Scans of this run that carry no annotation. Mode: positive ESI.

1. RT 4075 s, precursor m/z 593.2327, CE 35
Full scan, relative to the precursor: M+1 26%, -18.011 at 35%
M/Z;RA
405.1836;0.043
446.1472;0.070
447.1881;0.125
448.2995;0.053
464.2346;0.041
466.2656;0.044
482.2028;0.129
512.3703;0.045
530.3430;0.055
547.3240;0.068
557.2847;0.061
558.2968;0.074
560.4791;1.000
561.4722;0.339
565.4445;0.061
574.4879;0.053
575.3127;0.316
576.3029;0.073

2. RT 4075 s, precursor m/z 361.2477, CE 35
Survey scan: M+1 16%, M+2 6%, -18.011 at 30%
M/Z;RA
148.0759;0.142
160.1116;0.085
162.1519;0.682
172.0591;0.074
186.1147;0.071
188.2253;0.077
189.1319;0.314
200.0131;0.104
205.0806;0.289
206.0747;0.642
207.1478;0.883
272.2267;0.120
284.3125;1.000
298.2890;0.125
308.2815;0.120
326.3633;0.740
343.3134;0.716
344.3987;0.118

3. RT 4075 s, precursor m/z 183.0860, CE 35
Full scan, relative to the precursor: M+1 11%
M/Z;RA
68.9243;0.035
99.0498;0.029
111.0212;0.034
129.0111;0.123
141.9914;0.039
146.9631;0.652
164.9841;1.000

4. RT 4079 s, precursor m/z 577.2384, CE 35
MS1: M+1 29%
M/Z;RA
363.1310;0.062
402.2889;0.094
412.3169;0.093
429.4854;0.050
430.2518;0.198
448.2435;0.303
495.5308;0.063
496.3348;0.124
513.3135;0.084
514.2842;0.226
523.2985;0.077
524.2728;0.137
531.3358;0.168
541.2569;0.213
542.3497;0.397
549.4006;0.051
559.2669;1.000
560.3570;0.338

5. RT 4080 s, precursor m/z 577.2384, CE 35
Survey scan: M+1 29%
M/Z;RA
402.3565;0.095
430.2789;0.274
431.3434;0.082
448.2429;0.357
449.2953;0.103
496.3682;0.115
513.4011;0.098
514.3162;0.240
515.2932;0.090
524.3010;0.158
531.3315;0.168
532.2962;0.090
541.3049;0.246
542.3083;0.450
543.3836;0.106
559.3441;1.000
560.3640;0.652
561.4034;0.085

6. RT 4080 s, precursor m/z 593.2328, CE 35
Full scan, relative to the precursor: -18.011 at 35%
M/Z;RA
429.3255;0.118
446.2930;0.217
447.2726;0.300
448.2465;0.127
464.3159;0.142
482.3627;0.333
512.1249;0.165
529.2888;0.112
530.3597;0.208
547.4180;0.133
557.2189;0.234
558.2360;0.194
560.4988;0.936
561.4650;0.301
565.3517;0.216
574.5159;0.186
575.3086;1.000
576.2574;0.227

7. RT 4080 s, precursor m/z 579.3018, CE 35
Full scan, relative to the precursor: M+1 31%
M/Z;RA
242.1471;0.137
371.1522;0.326
430.3255;0.118
431.2535;0.170
449.2756;0.278
450.2947;0.167
514.3235;0.118
515.2895;0.183
519.4195;0.147
532.1801;0.140
533.2914;0.113
542.3121;0.265
543.2946;0.421
544.2941;0.172
551.4443;0.119
560.3614;1.000
561.3065;0.636
562.4129;0.204

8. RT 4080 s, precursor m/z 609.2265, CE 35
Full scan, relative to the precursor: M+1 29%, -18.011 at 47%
M/Z;RA
351.2565;0.055
421.1562;0.103
461.3561;0.100
462.3203;0.082
463.2974;0.047
480.3077;0.085
500.1700;0.046
528.0820;0.097
536.2197;0.044
556.2150;0.083
563.3377;0.300
564.3261;0.064
573.2746;0.181
574.2635;0.049
581.4174;0.181
590.6930;0.195
591.3615;1.000
592.2806;0.153

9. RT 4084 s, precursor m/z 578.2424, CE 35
M/Z;RA
402.3041;0.077
403.2899;0.080
412.2909;0.097
430.2663;0.235
431.2689;0.082
448.2078;0.313
449.2504;0.080
496.3131;0.128
514.3179;0.215
524.2336;0.154
531.2605;0.102
532.3839;0.090
541.3345;0.251
542.3168;0.418
543.3662;0.134
559.3214;1.000
560.3027;0.564
561.2754;0.112

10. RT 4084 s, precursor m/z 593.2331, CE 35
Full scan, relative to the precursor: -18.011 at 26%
M/Z;RA
294.0660;0.157
423.1260;0.096
429.2331;0.116
446.4323;0.180
447.2289;0.231
448.2346;0.112
466.4168;0.094
482.3465;0.302
512.2549;0.137
530.3218;0.174
547.3660;0.179
557.2736;0.225
558.2971;0.130
560.5328;0.356
561.5478;0.101
565.4297;0.156
575.2464;1.000
576.3432;0.149

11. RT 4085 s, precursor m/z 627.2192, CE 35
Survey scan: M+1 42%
M/Z;RA
443.3654;0.467
461.2816;0.184
480.2742;0.088
488.2527;0.067
488.9172;0.230
536.4594;0.475
549.4763;0.056
563.4036;0.181
564.4047;0.253
567.2399;0.218
575.2781;0.105
581.3476;1.000
591.3718;0.081
592.4263;0.275
593.3898;0.933
594.3860;0.162
608.2699;0.216
609.3256;0.615

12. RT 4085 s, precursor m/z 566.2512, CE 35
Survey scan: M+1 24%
M/Z;RA
176.9451;0.093
271.1309;0.119
272.1818;0.130
306.1188;0.308
316.2604;0.091
324.1265;0.249
401.4243;0.224
404.4277;0.129
419.2448;0.342
434.2048;0.091
437.2847;0.210
473.3875;0.146
520.5607;0.109
521.3603;0.405
522.4608;0.239
547.5517;0.131
548.3627;1.000
557.2086;0.173

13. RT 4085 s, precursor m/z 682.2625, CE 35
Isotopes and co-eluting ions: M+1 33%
M/Z;RA
387.1511;0.127
390.1764;0.192
450.2110;0.159
451.5527;0.138
463.2401;0.195
477.2866;0.178
532.8419;0.145
534.3484;1.000
535.3270;0.174
608.3433;0.143
621.3437;0.166
633.6719;0.178
637.1429;0.128
640.5231;0.152
651.2262;0.191
663.4611;0.690
664.4257;0.338
673.3413;0.189

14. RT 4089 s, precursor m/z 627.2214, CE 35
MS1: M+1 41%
M/Z;RA
443.3273;1.000
460.3442;0.080
461.2128;0.595
465.3458;0.028
487.9578;0.174
488.7647;0.426
536.2424;0.123
553.2260;0.053
563.4521;0.080
564.3693;0.103
565.4587;0.030
581.3254;0.420
592.3773;0.053
593.3758;0.340
594.3680;0.039
597.1896;0.033
608.5213;0.095
609.2900;0.250

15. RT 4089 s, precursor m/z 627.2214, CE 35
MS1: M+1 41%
M/Z;RA
443.2253;1.000
444.2958;0.155
460.3300;0.172
461.0928;0.657
462.1703;0.122
488.1040;0.191
488.7277;0.717
489.7217;0.094
536.3586;0.084
563.3206;0.088
564.3304;0.142
581.3351;0.482
582.3408;0.138
592.4977;0.127
593.4249;0.283
594.4166;0.091
609.3411;0.339
610.4251;0.098

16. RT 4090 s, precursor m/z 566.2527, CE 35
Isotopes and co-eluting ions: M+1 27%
M/Z;RA
179.0587;0.067
271.1663;0.127
272.0355;0.127
273.1527;0.095
306.1424;0.340
316.3605;0.066
324.0676;0.245
401.2311;0.189
404.3763;0.109
419.2065;0.270
437.2921;0.151
473.3083;0.124
491.3080;0.087
521.3121;0.220
522.3990;0.081
548.3030;1.000
556.4886;0.079
557.2922;0.071

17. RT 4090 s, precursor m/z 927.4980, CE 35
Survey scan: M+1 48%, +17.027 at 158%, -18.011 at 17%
M/Z;RA
536.8116;0.513
665.6036;0.390
754.5405;0.471
779.5916;0.965
807.1763;0.514
832.0126;0.370
842.5452;0.398
849.3845;0.343
879.5574;0.303
890.6516;1.000
891.4318;0.356
896.6661;0.596
905.5582;0.293
908.3152;0.656
909.1951;0.500
910.5923;0.271
912.2288;0.491
918.8452;0.326

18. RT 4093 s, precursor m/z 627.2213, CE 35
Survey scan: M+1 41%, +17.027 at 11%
M/Z;RA
443.2155;1.000
460.9902;0.703
488.2120;0.267
488.9413;0.373
536.3749;0.062
563.3843;0.022
564.3439;0.036
581.3492;0.122
592.4283;0.045
593.4763;0.078
608.5303;0.034
609.3701;0.126

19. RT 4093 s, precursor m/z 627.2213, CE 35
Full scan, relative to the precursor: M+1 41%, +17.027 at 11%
M/Z;RA
245.0895;0.025
443.2993;1.000
444.3683;0.063
459.7599;0.034
460.3848;0.054
461.0535;0.797
462.0670;0.035
486.8724;0.040
487.7731;0.118
488.6575;0.800
536.2062;0.037
564.2803;0.050
581.3047;0.112
592.2302;0.054
593.3665;0.079
609.2302;0.125
610.3958;0.085

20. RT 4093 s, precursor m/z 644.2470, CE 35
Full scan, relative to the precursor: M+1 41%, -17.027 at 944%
M/Z;RA
347.2311;0.505
382.9792;0.211
498.7255;0.209
506.9721;0.242
514.2382;0.576
515.4193;0.417
554.1376;0.218
562.1932;0.262
570.0278;0.901
578.8067;0.285
609.0958;0.472
611.2664;0.318
612.1664;0.219
616.2541;0.259
617.1368;0.238
625.4054;1.000
626.4889;0.845
632.7941;0.383

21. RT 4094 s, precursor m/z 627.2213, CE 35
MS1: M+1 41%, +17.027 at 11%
M/Z;RA
443.2079;0.333
444.2540;1.000
445.3303;0.099
461.1064;0.288
462.1084;0.722
463.1747;0.069
488.1769;0.135
488.9077;0.386
489.8695;0.932
540.9409;0.036
549.3005;0.037
565.3298;0.056
582.4141;0.150
594.3476;0.109
596.4828;0.039
610.3443;0.209
611.3655;0.134
612.0974;0.038

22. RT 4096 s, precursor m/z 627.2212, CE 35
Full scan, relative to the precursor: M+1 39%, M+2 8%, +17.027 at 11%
M/Z;RA
443.2447;1.000
444.2717;0.032
460.3112;0.101
461.0792;0.745
462.2333;0.028
487.0244;0.034
487.7867;0.150
488.6856;0.807
507.1469;0.030
536.3344;0.024
563.5297;0.029
564.4637;0.027
567.4418;0.024
581.4004;0.107
593.2892;0.079
594.4503;0.034
609.3779;0.106
610.5096;0.056

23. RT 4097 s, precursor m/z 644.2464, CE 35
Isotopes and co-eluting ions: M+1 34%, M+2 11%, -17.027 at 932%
M/Z;RA
351.1228;0.315
363.3089;0.261
468.8834;0.244
478.3078;0.233
479.2137;0.263
496.3771;0.249
509.4223;0.258
515.2296;0.324
568.2574;0.222
569.0584;0.304
578.8192;0.360
602.3627;0.246
610.3131;0.284
611.3198;0.251
625.3243;0.625
626.3992;1.000
627.1727;0.536
628.5287;0.284

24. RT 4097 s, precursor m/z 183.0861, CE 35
M/Z;RA
68.9811;0.038
98.9880;0.037
111.0709;0.030
129.0123;0.113
141.8806;0.040
146.9774;0.620
164.9868;1.000

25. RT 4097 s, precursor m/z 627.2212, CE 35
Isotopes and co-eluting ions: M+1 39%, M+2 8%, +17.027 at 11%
M/Z;RA
443.2769;0.245
444.2839;1.000
445.2945;0.069
460.4214;0.065
461.1638;0.392
462.0895;0.814
463.1031;0.081
488.3481;0.241
489.2269;0.463
489.8907;0.413
490.7841;0.103
563.9903;0.058
582.3734;0.070
593.4327;0.066
596.1717;0.042
610.2521;0.171
611.3107;0.245
619.5846;0.043

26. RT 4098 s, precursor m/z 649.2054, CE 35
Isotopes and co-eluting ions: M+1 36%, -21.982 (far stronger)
M/Z;RA
359.3261;0.060
391.0784;0.273
409.1929;0.058
511.3246;0.020
519.4103;0.114
529.2233;1.000
530.3007;0.076
630.3316;0.076
631.4281;0.079

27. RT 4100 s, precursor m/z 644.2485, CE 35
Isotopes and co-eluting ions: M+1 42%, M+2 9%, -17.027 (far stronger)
M/Z;RA
282.1009;0.223
308.3027;0.247
335.3457;0.258
497.6730;0.356
505.8129;0.358
515.3218;0.382
551.5065;0.280
552.3671;0.280
565.5231;0.191
570.3766;0.181
599.1041;0.345
608.5600;0.340
611.3469;0.279
612.0645;0.449
613.9050;0.265
625.3920;1.000
626.3949;0.976
634.9670;0.617

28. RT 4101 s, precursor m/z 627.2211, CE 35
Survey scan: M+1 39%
M/Z;RA
443.1813;0.417
444.2668;1.000
445.2469;0.126
461.0879;0.341
462.1083;0.695
463.1853;0.114
488.6855;0.439
489.7466;0.865
491.0045;0.136
555.1644;0.066
566.4242;0.052
582.2754;0.102
592.0460;0.125
592.9692;0.081
594.4825;0.180
596.3535;0.071
610.3781;0.213
611.3530;0.237

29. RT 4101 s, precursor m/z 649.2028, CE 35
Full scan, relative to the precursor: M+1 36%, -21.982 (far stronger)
M/Z;RA
359.2805;0.022
391.0749;0.238
519.3336;0.065
527.2838;0.021
529.2303;1.000
530.3557;0.059
583.9352;0.022
630.0897;0.081
630.6994;0.041
631.4028;0.061
634.4698;0.045

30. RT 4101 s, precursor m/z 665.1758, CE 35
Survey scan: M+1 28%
M/Z;RA
320.0338;0.199
405.4841;0.187
407.7946;0.209
424.9404;0.248
438.2898;0.229
482.5888;0.193
500.7930;0.192
518.1497;0.238
536.8079;0.378
545.2001;0.190
564.4606;0.217
608.5589;0.268
618.7746;0.202
628.3570;0.305
629.2609;0.304
646.4174;1.000
647.5411;0.488
655.5207;0.180

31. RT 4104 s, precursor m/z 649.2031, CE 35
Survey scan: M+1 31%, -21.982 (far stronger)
M/Z;RA
391.0748;0.226
409.1226;0.041
444.2153;0.025
519.2504;0.036
529.2231;1.000
530.3263;0.067
602.9233;0.027
630.3600;0.081
631.3911;0.080
634.3113;0.031

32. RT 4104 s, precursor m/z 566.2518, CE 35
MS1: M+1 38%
M/Z;RA
179.1366;0.085
241.1588;0.083
271.0786;0.112
272.1756;0.179
273.2478;0.080
288.1580;0.079
306.1227;0.256
324.1219;0.202
401.2950;0.289
404.3239;0.172
419.3903;0.261
437.4263;0.135
473.3989;0.148
490.3851;0.080
491.2825;0.107
547.7816;0.284
548.4077;1.000
556.6266;0.126

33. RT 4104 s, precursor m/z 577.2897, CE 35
M/Z;RA
177.1222;0.057
209.0271;0.201
217.1776;0.151
221.1555;0.078
249.1878;0.096
256.1584;0.127
296.1957;0.072
326.3198;0.062
359.2631;1.000
430.0631;0.082
431.1617;0.056
447.7222;0.068
448.3799;0.753
514.3871;0.061
541.4131;0.058
542.3840;0.120
559.2631;0.506
560.3299;0.159

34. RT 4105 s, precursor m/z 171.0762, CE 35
M/Z;RA
82.9927;0.040
89.0520;0.694
92.9014;0.028
101.0728;0.038
109.0785;0.068
110.9700;0.091
112.9555;0.060
114.9527;0.026
124.9583;0.099
126.0103;0.104
129.0188;0.163
130.0194;1.000
135.1641;0.052
141.1084;0.031
142.9512;0.291
153.0037;0.516
154.0030;0.066
156.0848;0.081

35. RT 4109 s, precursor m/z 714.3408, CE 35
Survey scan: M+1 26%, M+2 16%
M/Z;RA
233.1618;0.050
308.1722;1.000
345.3985;0.026
403.2332;0.162
407.3714;0.106
549.3405;0.026
567.3829;0.151
584.9800;0.151
649.9568;0.024
653.6425;0.022
667.4282;0.025
695.7482;0.076
696.5267;0.099

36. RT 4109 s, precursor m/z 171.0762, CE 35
M/Z;RA
72.0260;0.063
76.8861;0.022
89.0175;0.457
109.1201;0.056
111.0222;0.097
113.0030;0.040
125.0407;0.055
126.0910;0.069
129.0101;0.125
129.9713;1.000
135.0675;0.037
143.0533;0.141
153.0926;0.294
156.0513;0.059

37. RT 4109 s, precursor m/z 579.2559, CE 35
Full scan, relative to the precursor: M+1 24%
M/Z;RA
281.2203;0.117
300.1845;0.241
359.2573;0.248
360.2551;0.523
361.2294;0.189
368.2628;0.130
385.1669;0.322
410.2200;0.114
411.2466;0.208
427.1432;0.108
433.2013;0.689
448.2369;0.207
449.2957;0.579
450.2867;0.320
534.3978;0.115
560.4503;0.235
561.5114;0.458
562.3682;1.000

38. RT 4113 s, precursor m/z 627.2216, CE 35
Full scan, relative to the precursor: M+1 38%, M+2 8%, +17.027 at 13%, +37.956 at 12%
M/Z;RA
443.2620;1.000
459.8043;0.082
460.9864;0.649
479.5514;0.410
488.4929;0.336
489.1781;0.095
497.1472;0.102
536.4537;0.148
538.8575;0.094
551.2109;0.102
561.9304;0.128
562.8073;0.100
564.0280;0.137
581.2803;0.310
593.4402;0.167
598.5833;0.104
608.5803;0.378
609.4236;0.369

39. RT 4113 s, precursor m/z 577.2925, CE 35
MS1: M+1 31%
M/Z;RA
207.1214;0.078
209.0588;0.228
217.0418;0.145
221.0560;0.060
223.1403;0.049
235.0885;0.070
249.1059;0.063
256.1606;0.112
296.2004;0.066
310.1819;0.060
327.3479;0.049
359.3278;1.000
361.3567;0.052
402.2216;0.052
448.1827;0.771
541.2689;0.046
559.3285;0.194
560.2983;0.125

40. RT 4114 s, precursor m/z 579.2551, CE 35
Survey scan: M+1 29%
M/Z;RA
281.1620;0.098
300.1105;0.288
359.2947;0.100
360.2227;0.308
361.2410;0.115
368.1658;0.151
385.2736;0.385
404.3020;0.112
410.1943;0.098
411.2665;0.209
427.3237;0.106
433.2053;0.706
449.3141;0.348
450.2438;0.281
519.1874;0.116
534.4203;0.153
561.5347;0.468
562.4183;1.000

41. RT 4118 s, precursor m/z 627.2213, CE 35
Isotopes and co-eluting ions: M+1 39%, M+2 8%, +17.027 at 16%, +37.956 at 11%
M/Z;RA
323.2471;0.140
368.3328;0.123
437.3610;0.102
443.3026;1.000
461.0278;0.845
479.1739;0.320
480.1686;0.127
487.7756;0.164
488.7590;0.384
497.3584;0.144
506.3233;0.127
562.3852;0.205
567.5104;0.101
580.8000;0.101
581.4642;0.416
593.3200;0.295
608.5421;0.274
609.4927;0.403

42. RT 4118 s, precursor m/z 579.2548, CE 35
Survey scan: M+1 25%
M/Z;RA
281.0998;0.118
300.0892;0.291
359.3222;0.094
360.2465;0.191
368.1822;0.157
385.1719;0.342
404.3920;0.085
410.2263;0.117
411.2463;0.195
427.1768;0.137
433.2363;0.713
449.2684;0.182
450.3234;0.287
519.2852;0.088
534.3842;0.139
560.6340;0.098
561.6125;0.403
562.3162;1.000

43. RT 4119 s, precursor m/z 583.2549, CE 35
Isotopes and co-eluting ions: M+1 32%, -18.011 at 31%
M/Z;RA
209.1266;0.030
237.1874;0.025
253.2490;0.020
269.1396;0.049
297.1453;1.000
298.3284;0.025
299.2205;0.118
509.2469;0.026
510.3795;0.027
523.3718;0.033
538.3898;0.030
539.3909;0.041
564.6072;0.078
565.4516;0.192
566.4714;0.033

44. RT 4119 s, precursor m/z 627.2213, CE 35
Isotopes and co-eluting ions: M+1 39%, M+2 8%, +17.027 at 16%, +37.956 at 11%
M/Z;RA
443.2803;0.637
444.3020;0.590
461.0740;1.000
461.9958;0.385
487.7964;0.198
488.5782;0.412
498.5852;0.279
545.5763;0.175
553.2980;0.228
563.2122;0.239
564.1282;0.501
565.1246;0.160
581.2765;0.308
593.4980;0.210
596.3597;0.325
609.4347;0.500
610.3157;0.261
618.4854;0.188

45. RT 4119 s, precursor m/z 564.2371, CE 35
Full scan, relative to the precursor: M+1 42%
M/Z;RA
289.2281;0.028
291.1193;0.030
314.3268;0.025
332.2162;0.033
386.2357;0.076
417.2490;0.667
418.2228;0.041
435.1567;0.107
443.2869;0.042
445.3509;0.075
461.3189;0.096
489.2540;0.482
499.8819;0.024
502.3847;0.042
520.3695;0.682
528.3521;0.040
546.2853;1.000
547.2820;0.039

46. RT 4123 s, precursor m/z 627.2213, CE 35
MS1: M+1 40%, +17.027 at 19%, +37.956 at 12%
M/Z;RA
272.2495;0.171
368.2637;0.220
443.2899;1.000
461.0652;0.693
478.7538;0.176
488.3045;0.354
488.9249;0.337
492.1865;0.321
498.3500;0.231
506.1726;0.168
563.1275;0.186
581.2851;0.350
583.0683;0.312
589.8908;0.172
593.2043;0.187
594.2958;0.222
608.2951;0.391
609.2567;0.973

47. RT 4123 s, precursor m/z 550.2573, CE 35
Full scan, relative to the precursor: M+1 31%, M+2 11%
M/Z;RA
179.0366;0.025
199.0986;0.056
243.1741;0.034
274.0770;0.529
275.2324;0.050
277.1710;1.000
278.2020;0.209
308.0822;0.057
318.2925;0.024
372.3350;0.038
403.2870;0.639
404.3100;0.190
421.0350;0.239
422.1183;0.053
475.2573;0.132
476.2889;0.075
532.3300;0.051
533.2647;0.057

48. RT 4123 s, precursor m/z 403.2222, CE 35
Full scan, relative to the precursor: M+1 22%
M/Z;RA
129.9920;0.046
179.9940;0.037
191.0871;0.036
196.2188;0.044
211.1177;0.233
225.1381;0.133
234.1042;0.075
257.1676;0.054
274.2631;0.271
340.3300;0.068
342.4041;0.039
357.3305;0.104
358.2870;0.083
367.1898;0.035
368.2482;0.192
375.2421;0.312
385.2495;0.347
386.2462;1.000

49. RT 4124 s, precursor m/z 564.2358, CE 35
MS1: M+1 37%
M/Z;RA
314.2061;0.026
385.7046;0.028
386.4055;0.030
417.2650;0.630
418.3722;0.037
435.3455;0.080
443.3011;0.045
445.4064;0.056
461.2838;0.081
488.3226;0.040
489.2529;0.406
500.0953;0.025
502.4977;0.046
520.3047;0.524
528.2968;0.058
546.3207;1.000

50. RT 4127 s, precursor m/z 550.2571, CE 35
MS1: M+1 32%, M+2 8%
M/Z;RA
199.1210;0.045
259.2181;0.025
274.0829;0.359
277.2503;1.000
308.2181;0.058
318.2750;0.025
403.3029;0.593
421.0367;0.186
475.3679;0.128
532.3188;0.051

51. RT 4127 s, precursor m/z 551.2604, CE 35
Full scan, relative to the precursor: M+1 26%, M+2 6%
M/Z;RA
179.1016;0.025
199.1057;0.035
243.2265;0.033
274.0684;0.493
275.1689;0.042
277.1664;1.000
278.2729;0.190
308.0822;0.065
318.1943;0.033
403.2842;0.550
404.3442;0.158
421.0615;0.232
422.1580;0.050
475.2579;0.119
476.3110;0.052
532.3586;0.051
533.3913;0.030

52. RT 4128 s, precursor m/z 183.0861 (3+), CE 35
M/Z;RA
68.9603;0.038
99.0077;0.025
110.9545;0.035
129.0507;0.106
141.8921;0.043
146.9535;0.598
164.9672;1.000

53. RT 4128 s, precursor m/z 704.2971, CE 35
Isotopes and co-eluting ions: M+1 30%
M/Z;RA
227.2140;0.114
261.2374;0.021
325.1106;0.123
343.3687;0.057
361.3105;0.116
362.2980;0.101
375.4092;0.032
376.3285;0.021
412.2236;0.301
446.0067;0.026
460.3891;0.027
501.4092;0.444
519.4257;0.370
544.4048;0.037
599.2314;0.051
668.3115;0.045
686.2734;1.000

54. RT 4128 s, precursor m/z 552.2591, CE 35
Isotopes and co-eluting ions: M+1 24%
M/Z;RA
180.9603;0.062
199.1300;0.059
274.1050;0.523
275.1428;0.256
276.1035;0.111
277.1191;0.474
278.2141;0.633
279.2305;1.000
310.2216;0.060
403.3471;0.155
404.2629;0.336
405.3124;0.900
422.2640;0.171
423.2087;0.351
476.2114;0.108
477.3218;0.220
534.2809;0.151
543.0517;0.061

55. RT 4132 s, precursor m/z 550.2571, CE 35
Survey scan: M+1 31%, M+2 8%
M/Z;RA
179.0188;0.028
199.1597;0.041
274.0924;0.396
277.1768;1.000
308.1365;0.055
318.3859;0.021
403.3016;0.546
421.2292;0.130
475.3854;0.134
532.3907;0.063

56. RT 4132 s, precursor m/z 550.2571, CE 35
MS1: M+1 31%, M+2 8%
M/Z;RA
179.0979;0.028
199.1636;0.056
259.1141;0.026
274.0962;0.529
275.1977;0.096
277.1639;1.000
278.1279;0.437
308.1387;0.064
318.2581;0.029
319.3560;0.021
403.3083;0.596
404.3398;0.270
421.1138;0.257
422.1626;0.091
475.3549;0.149
476.4518;0.087
532.3147;0.048
533.2421;0.046

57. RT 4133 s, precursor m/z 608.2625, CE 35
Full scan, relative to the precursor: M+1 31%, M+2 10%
M/Z;RA
179.0388;0.033
273.0913;0.041
274.0578;0.060
275.2758;0.078
316.1642;0.068
386.3669;0.035
401.2302;0.209
404.2794;0.173
419.2364;0.326
460.5625;0.082
461.2950;0.396
473.3472;0.094
479.1221;0.078
520.2966;0.044
533.4139;0.111
547.7369;0.093
548.3412;1.000
590.3665;0.051

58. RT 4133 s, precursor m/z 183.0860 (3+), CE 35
M/Z;RA
69.0049;0.033
99.0540;0.029
111.0140;0.036
128.9496;0.110
141.9556;0.043
146.9488;0.637
164.9665;1.000

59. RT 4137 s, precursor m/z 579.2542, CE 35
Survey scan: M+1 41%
M/Z;RA
281.0924;0.088
300.1243;0.176
368.1982;0.146
385.1596;0.274
404.3809;0.115
410.1741;0.100
411.1428;0.174
427.2363;0.093
433.2826;1.000
434.2741;0.138
450.3043;0.174
451.2742;0.091
519.2127;0.112
534.3536;0.132
544.2718;0.102
561.5302;0.254
562.3638;0.951
563.3973;0.253

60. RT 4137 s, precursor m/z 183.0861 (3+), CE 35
M/Z;RA
69.0140;0.042
99.0386;0.031
111.0034;0.034
128.9535;0.112
141.9190;0.044
146.9861;0.629
164.9726;1.000

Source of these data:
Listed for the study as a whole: Petroselinum crispum, blank sample
Mass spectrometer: LTQ-FT (Thermo Fisher Scientific)
This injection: organism: Petroselinum crispum; tissue: root; cultivar: Paramount
Study: LC-MS analysis of parsley
Accession: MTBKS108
